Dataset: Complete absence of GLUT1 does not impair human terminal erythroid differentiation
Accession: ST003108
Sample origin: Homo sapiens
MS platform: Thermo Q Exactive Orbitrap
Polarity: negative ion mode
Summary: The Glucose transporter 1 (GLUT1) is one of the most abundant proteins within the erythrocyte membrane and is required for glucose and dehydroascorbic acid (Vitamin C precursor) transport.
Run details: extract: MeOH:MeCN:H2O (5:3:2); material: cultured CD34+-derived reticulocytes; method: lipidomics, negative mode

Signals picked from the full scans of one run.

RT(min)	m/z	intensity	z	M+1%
4.14	165.0661	1.7e4	-	-
4.15	465.1267	2.5e4	-	-
4.15	225.1131	2.4e4	-	-
4.15	876.1469	2.1e4	-	-
4.15	366.1660	1.6e4	-	-
4.15	473.2393	1.4e4	-	-
4.16	330.2921	2.1e4	-	-
4.16	340.2036	1.9e4	-	-
4.16	453.3955	1.6e4	-	-
4.16	369.1924	1.6e4	-	-
4.16	397.3327	2.3e4	-	-
4.16	183.0769	1.6e4	-	-
4.16	200.0924	1.4e4	-	-
4.17	490.2533	1.8e4	-	-
4.17	398.1161	1.6e4	-	-
4.18	293.1800	3.7e4	-	-
4.18	283.2286	2.0e4	-	-
4.18	194.8771	1.6e4	-	-
4.18	141.0910	1.6e4	-	-
4.18	161.0994	1.8e4	-	-
4.18	127.8724	1.7e4	-	-
4.18	362.0451	1.6e4	-	-
4.19	383.2809	1.7e4	-	-
4.19	519.3911	1.7e4	-	-
4.20	146.8657	2.6e4	-	-
4.20	193.0863	1.6e4	-	-
4.21	207.1135	1.6e4	-	-
4.21	311.1504	1.5e4	-	-
4.21	153.8676	7.4e4	-	-
4.21	183.9302	1.8e4	-	-
4.21	138.0550	1.6e4	-	-
4.21	195.8507	1.6e4	-	-
4.22	339.2003	8.7e4	-	-
4.22	407.2659	5.0e4	-	-
4.22	150.8886	2.1e4	-	-
4.22	226.1447	1.9e4	-	-
4.22	762.5628	1.8e4	-	-
4.22	225.1493	1.4e4	-	-
4.23	413.0858	1.8e4	-	-
4.23	173.8849	6.1e4	-	-
4.23	155.8647	4.9e4	-	-
4.23	145.8643	3.3e4	-	-
4.24	239.0775	1.1e5	-	-
4.24	467.2870	6.1e4	-	-
4.24	227.1076	5.3e4	-	-
4.24	307.1945	4.0e4	-	-
4.24	691.5199	2.3e4	-	-
4.24	131.0702	1.5e4	-	-
4.25	263.9500	1.5e5	-	-
4.25	1157.1708	2.1e4	-	-
4.25	818.5921	1.5e4	-	-
4.26	167.8335	1.2e5	-	-
4.26	365.2652	8.4e4	-	-
4.26	512.3618	2.9e4	-	-
4.26	317.0588	2.5e4	-	-
4.26	840.5777	1.9e4	-	-
4.26	537.3830	1.8e4	-	-
4.26	375.1666	1.8e4	-	-
4.26	431.1935	1.6e4	-	-
4.27	250.0480	1.6e5	-	-
4.27	128.9980	3.2e4	-	-
4.27	301.1300	3.0e4	-	-
4.27	369.3013	2.6e4	-	-
4.27	968.1952	2.0e4	-	-
4.27	264.9499	1.7e4	-	-
4.27	156.0172	9.3e4	-	-
4.27	265.9472	5.8e4	-	-
4.27	367.2619	3.2e4	-	-
4.27	341.2334	2.2e4	-	-
4.27	423.3849	1.8e4	-	-
4.27	606.4490	1.6e4	-	-
4.28	252.0451	9.6e4	-	-
4.28	135.8937	3.0e4	-	-
4.28	536.4075	2.0e4	-	-
4.28	269.1762	2.0e4	-	-
4.28	355.1768	1.8e4	-	-
4.28	161.0995	1.5e4	-	-
4.29	200.9042	5.8e4	-	-
4.29	443.2426	4.7e4	-	-
4.29	425.1855	3.6e4	-	-
4.29	440.1049	2.9e4	-	-
4.29	347.0355	2.1e4	-	-
4.29	375.2940	2.1e4	-	-
4.29	348.0720	2.0e4	-	-
4.29	333.1560	1.8e4	-	-
4.29	194.8530	1.7e4	-	-
4.29	459.2248	1.6e4	-	-
4.29	431.1215	1.5e4	-	-
4.29	445.2424	2.7e4	-	-
4.29	366.2686	1.9e4	-	-
4.29	519.3908	1.7e4	-	-
4.29	245.9838	1.6e4	-	-
4.30	393.1478	2.7e4	-	-
4.30	429.1246	2.1e4	-	-
4.30	523.3790	2.0e4	-	-
4.30	495.2162	1.7e4	-	-
4.31	510.3649	6.8e4	-	-
4.31	391.3056	5.7e4	-	-
4.31	315.1453	3.8e4	-	-
4.31	255.1241	3.3e4	-	-
4.31	319.0560	3.2e4	-	-
4.31	417.2133	2.7e4	-	-
4.31	650.1401	2.6e4	-	-
4.31	387.1670	2.1e4	-	-
4.31	369.1923	1.7e4	-	-
4.31	171.8879	9.1e4	-	-
4.31	470.2616	2.8e4	-	-
4.31	587.3407	2.7e4	-	-
4.31	130.9950	2.5e4	-	-
4.31	438.1079	2.3e4	-	-
4.31	341.1969	2.2e4	-	-
4.31	534.1346	2.0e4	-	-
4.31	691.5657	1.8e4	-	-
4.31	195.1386	1.6e4	-	-
4.32	453.2051	8.1e4	-	-
4.32	287.1140	3.5e4	-	-
4.32	374.0545	3.3e4	-	-
4.32	341.1737	2.8e4	-	-
4.32	283.1191	2.3e4	-	-
4.32	1160.1696	2.0e4	-	-
4.32	445.2087	1.7e4	-	-
4.32	302.1481	1.7e4	-	-
4.32	419.1518	1.6e4	-	-
4.32	209.9589	1.6e4	-	-
4.33	511.3588	7.9e4	-	-
4.33	447.1347	4.1e4	-	-
4.33	418.1959	3.5e4	-	-
4.33	366.2214	2.3e4	-	-
4.33	551.0330	2.1e4	-	-
4.33	259.0824	2.0e4	-	-
4.33	213.9635	2.0e4	-	-
4.33	561.1534	1.8e4	-	-
4.33	181.0710	1.7e4	-	-
4.33	327.2179	1.5e4	-	-
4.33	209.9406	1.5e4	-	-
4.33	468.2893	1.5e4	-	-
4.33	473.2392	1.5e4	-	-
4.33	381.3741	1.4e4	-	-
4.33	166.8343	1.0e5	-	-
4.33	501.2057	8.0e4	1	36
4.33	344.0779	5.4e4	-	-
4.33	206.9741	5.1e4	-	-
4.33	346.0751	4.8e4	-	-
4.33	415.1981	2.4e4	-	-
4.33	281.1249	2.4e4	-	-
4.33	401.1823	2.3e4	-	-
4.33	147.8598	2.3e4	-	-
4.33	310.0039	2.2e4	-	-
4.33	329.1244	1.9e4	-	-
4.33	306.1351	1.6e4	-	-
4.34	526.2532	1.1e5	-	-
4.34	181.0533	4.0e4	-	-
4.34	289.1294	2.5e4	-	-
4.34	285.1711	1.9e4	-	-
4.34	337.0229	1.7e4	-	-
4.34	569.3296	1.6e4	-	-
4.34	223.1449	1.5e4	-	-
4.35	412.1617	1.1e5	-	-
4.35	241.1081	4.9e4	-	-
4.35	455.2030	2.8e4	-	-
4.35	1099.2029	1.7e4	-	-
4.35	353.2000	1.6e4	-	-
4.35	169.0499	1.4e4	-	-
4.35	389.2186	1.3e4	-	-
4.35	403.1980	2.3e4	-	-
4.35	327.1453	2.3e4	-	-
4.35	421.1873	2.0e4	-	-
4.35	270.2158	2.0e4	-	-
4.35	289.9923	1.7e4	-	-
4.35	220.9202	1.7e4	-	-
4.35	172.0972	1.6e4	-	-
4.35	195.1021	1.5e4	-	-
4.35	357.2287	1.4e4	-	-
4.36	145.8644	3.5e4	-	-
4.36	357.1924	3.4e4	-	-
4.36	285.1346	2.6e4	-	-
4.36	389.1824	2.4e4	-	-
4.36	327.2545	2.4e4	-	-
4.36	271.1555	2.0e4	-	-
4.36	239.9457	1.6e4	-	-
4.37	313.1659	3.8e4	-	-
4.37	285.0983	1.9e4	-	-
4.37	399.2029	1.7e4	-	-
4.37	132.8667	1.7e4	-	-
4.37	227.9896	1.6e4	-	-
4.38	309.1748	2.3e4	-	-
4.38	211.0973	2.0e4	-	-
4.38	194.8771	1.8e4	-	-
4.38	537.3829	1.8e4	-	-
4.38	431.1933	1.8e4	-	-
4.38	347.1716	1.5e4	-	-
4.39	311.1691	1.5e5	-	-
4.39	413.1551	1.4e5	1	25
4.39	454.2083	2.6e4	-	-
4.39	385.1874	2.1e4	-	-
4.39	695.3002	2.0e4	-	-
4.39	471.2610	1.9e4	-	-
4.39	383.3170	1.6e4	-	-
4.39	245.1395	2.7e4	-	-
4.39	223.9845	1.9e4	-	-
4.39	246.8953	1.8e4	-	-
4.39	253.1447	1.8e4	-	-
4.39	239.2016	1.8e4	-	-
4.39	173.8306	1.7e4	-	-
4.39	244.9752	1.5e4	-	-
4.39	267.1239	1.4e4	-	-
4.39	186.1129	1.4e4	-	-
4.40	221.0815	4.4e4	-	-
4.40	761.3912	2.2e4	-	-
4.40	213.9634	1.9e4	-	-
4.40	298.2471	1.8e4	-	-
4.40	317.1971	1.8e4	-	-
4.40	381.3743	1.7e4	-	-
4.41	265.1483	1.2e5	-	-
4.41	375.1816	7.9e4	-	-
4.41	259.1186	3.8e4	-	-
4.41	145.8645	3.5e4	-	-
4.41	381.3380	2.3e4	-	-
4.41	343.2128	2.1e4	-	-
4.41	194.8529	1.9e4	-	-
4.41	431.0526	1.8e4	-	-
4.41	399.2391	1.5e4	-	-
4.42	391.2864	4.1e4	-	-
4.42	207.1387	3.5e4	-	-
4.42	286.0001	3.5e4	-	-
4.42	243.1602	3.4e4	-	-
4.42	359.1716	3.2e4	-	-
4.42	341.2700	1.9e4	-	-
4.42	527.2565	2.8e4	-	-
4.42	255.0877	2.3e4	-	-
4.42	333.1560	1.9e4	-	-
4.42	473.2397	1.9e4	-	-
4.42	299.2231	1.9e4	-	-
4.42	369.1924	1.8e4	-	-
4.42	314.0783	1.7e4	-	-
4.42	302.1481	1.5e4	-	-
4.42	352.1238	1.5e4	-	-
4.43	139.0060	1.4e5	-	-
4.43	567.0067	2.5e4	-	-
4.43	478.2165	2.2e4	-	-
4.43	465.4317	1.6e4	-	-
4.43	291.1606	1.5e4	-	-
4.43	325.3116	1.5e4	-	-
4.44	417.1922	1.2e5	-	-
4.44	145.8641	3.0e4	-	-
4.44	240.9248	2.1e4	-	-
4.44	214.9237	2.1e4	-	-
4.44	211.1700	1.6e4	-	-
4.44	178.9775	1.6e4	-	-
4.44	269.1033	1.8e4	-	-
4.45	173.0448	6.4e4	-	-
4.46	567.2975	3.5e4	-	-
4.46	283.1919	2.6e4	-	-
4.46	283.1555	2.3e4	-	-
4.46	155.1068	1.6e4	-	-
4.46	171.8336	1.4e4	-	-
4.46	166.9929	7.0e4	-	-
4.46	701.3340	2.6e4	-	-
4.46	357.1562	2.3e4	-	-
4.46	490.2535	1.9e4	-	-
4.46	220.9204	1.6e4	-	-
4.46	459.2604	1.5e4	-	-
4.47	271.1190	5.0e4	-	-
4.47	137.0266	4.5e4	-	-
4.47	317.1245	2.2e4	-	-
4.47	213.9635	2.2e4	-	-
4.47	231.1237	1.9e4	-	-
4.47	375.2019	1.9e4	-	-
4.47	169.0498	1.7e4	-	-
4.49	478.2533	1.2e5	-	-
4.49	273.0982	3.2e4	-	-
4.49	337.0231	1.8e4	-	-
4.49	398.1159	1.8e4	-	-
4.49	170.9104	1.7e4	-	-
4.49	229.0716	1.6e4	-	-
4.49	325.1846	1.7e5	-	-
4.49	329.1610	4.7e4	-	-
4.49	297.1347	2.2e4	-	-
4.49	495.2160	1.9e4	-	-
4.49	399.2028	1.9e4	-	-
4.49	227.9896	1.8e4	-	-
4.49	207.0699	1.7e4	-	-
4.49	227.9729	1.6e4	-	-
4.49	201.1491	1.4e4	-	-
4.49	267.1605	1.4e4	-	-
4.50	297.1533	6.0e4	-	-
4.50	454.1724	2.3e4	-	-
4.50	453.3955	1.8e4	-	-
4.50	443.2285	1.7e4	-	-
4.50	194.8771	1.5e4	-	-
4.50	229.1808	1.5e4	-	-
4.50	158.9382	1.4e4	-	-
4.51	299.1867	2.7e4	-	-
4.51	313.1299	2.3e4	-	-
4.51	327.1814	2.3e4	-	-
4.51	285.1710	2.0e4	-	-
4.51	167.0705	1.7e4	-	-
4.51	271.9411	1.6e4	-	-
4.51	181.0710	1.3e4	-	-
4.52	477.2139	6.6e4	-	-
4.52	312.1726	3.2e4	-	-
4.52	485.0038	3.1e4	-	-
4.52	503.2014	3.0e4	-	-
4.52	269.1397	2.1e4	-	-
4.52	267.1240	1.8e4	-	-
4.52	341.2699	1.8e4	-	-
4.52	615.2977	1.6e4	-	-
4.52	195.1021	1.5e4	-	-
4.52	288.9953	6.8e4	-	-
4.52	331.1404	3.1e4	-	-
4.52	389.2188	1.7e4	-	-
4.52	1160.1687	1.7e4	-	-
4.52	223.9844	1.6e4	-	-
4.54	145.8644	3.1e4	-	-
4.54	255.1603	2.5e4	-	-
4.54	1157.1704	2.1e4	-	-
4.54	352.1238	1.8e4	-	-
4.54	171.8335	1.8e4	-	-
4.54	314.0785	1.7e4	-	-
4.54	183.9302	1.6e4	-	-
4.54	366.2688	1.6e4	-	-
4.54	325.3115	1.5e4	-	-
4.54	167.0817	1.4e4	-	-
4.55	429.2134	2.5e4	-	-
4.55	362.0450	2.1e4	-	-
4.55	220.9205	2.0e4	-	-
4.55	141.0910	1.6e4	-	-
4.55	132.8667	1.4e4	-	-
4.55	209.9407	1.4e4	-	-
4.56	288.0309	1.4e5	-	-
4.56	320.9974	2.7e4	-	-
4.56	343.1404	2.6e4	-	-
4.56	335.0261	2.5e4	-	-
4.56	197.0815	2.1e4	-	-
4.56	237.0916	1.8e4	-	-
4.56	301.1448	7.1e4	-	-
4.56	301.1662	2.5e4	-	-
4.56	243.0874	2.5e4	-	-
4.56	298.2471	1.7e4	-	-
4.56	289.9922	1.4e4	-	-
4.57	438.1773	5.5e4	-	-
4.57	437.2086	5.4e4	-	-
4.57	299.0268	1.5e4	-	-
4.57	459.2244	1.9e4	-	-
4.57	587.3407	1.6e4	-	-
4.57	291.1605	1.5e4	-	-
4.58	317.1607	3.7e4	-	-
4.58	415.2342	2.4e4	-	-
4.58	371.2078	2.3e4	-	-
4.58	383.2808	1.8e4	-	-
4.58	473.2394	1.7e4	-	-
4.58	325.1663	1.5e4	-	-
4.59	453.1691	8.1e4	-	-
4.59	403.0005	3.2e4	-	-
4.59	217.1078	3.0e4	-	-
4.59	259.1553	2.6e4	-	-
4.59	331.1766	2.5e4	-	-
4.59	134.0461	1.7e4	-	-
4.60	239.0960	4.5e4	-	-
4.60	245.9032	1.8e4	-	-
4.60	481.3026	1.8e4	-	-
4.60	376.1854	2.2e4	-	-
4.60	337.0230	2.0e4	-	-
4.60	355.2859	1.9e4	-	-
4.60	178.9776	1.5e4	-	-
4.60	216.1239	1.3e4	-	-
4.61	299.1139	1.8e4	-	-
4.61	264.9499	1.7e4	-	-
4.61	369.1924	1.7e4	-	-
4.61	172.0971	1.4e4	-	-
4.62	413.2186	1.9e4	-	-
4.62	642.5755	1.9e4	-	-
4.62	207.0697	1.7e4	-	-
4.62	223.1450	1.5e4	-	-
4.62	327.2180	1.4e4	-	-
4.62	343.1772	2.2e4	-	-
4.62	195.8506	1.9e4	-	-
4.62	303.1450	1.8e4	-	-
4.62	269.1034	1.7e4	-	-
4.62	329.1245	1.5e4	-	-
4.63	361.1871	1.6e4	-	-
4.63	249.8168	1.4e4	-	-
4.63	353.2000	1.4e4	-	-
4.63	169.1226	1.4e4	-	-
4.63	149.0710	1.3e4	-	-
4.64	455.1660	2.9e4	-	-
4.64	271.1918	2.4e4	-	-
4.64	371.1717	2.4e4	-	-
4.64	471.2604	1.8e4	-	-
4.64	289.0322	1.8e4	-	-
4.64	243.1965	1.5e4	-	-
4.64	311.2231	1.4e4	-	-
4.64	227.9729	1.3e4	-	-
4.65	417.3227	2.2e4	-	-
4.65	373.3147	1.7e4	-	-
4.65	213.9634	1.7e4	-	-
4.65	187.0606	3.2e4	-	-
4.65	401.2185	2.7e4	-	-
4.65	257.1760	2.6e4	-	-
4.65	241.9730	1.8e4	-	-
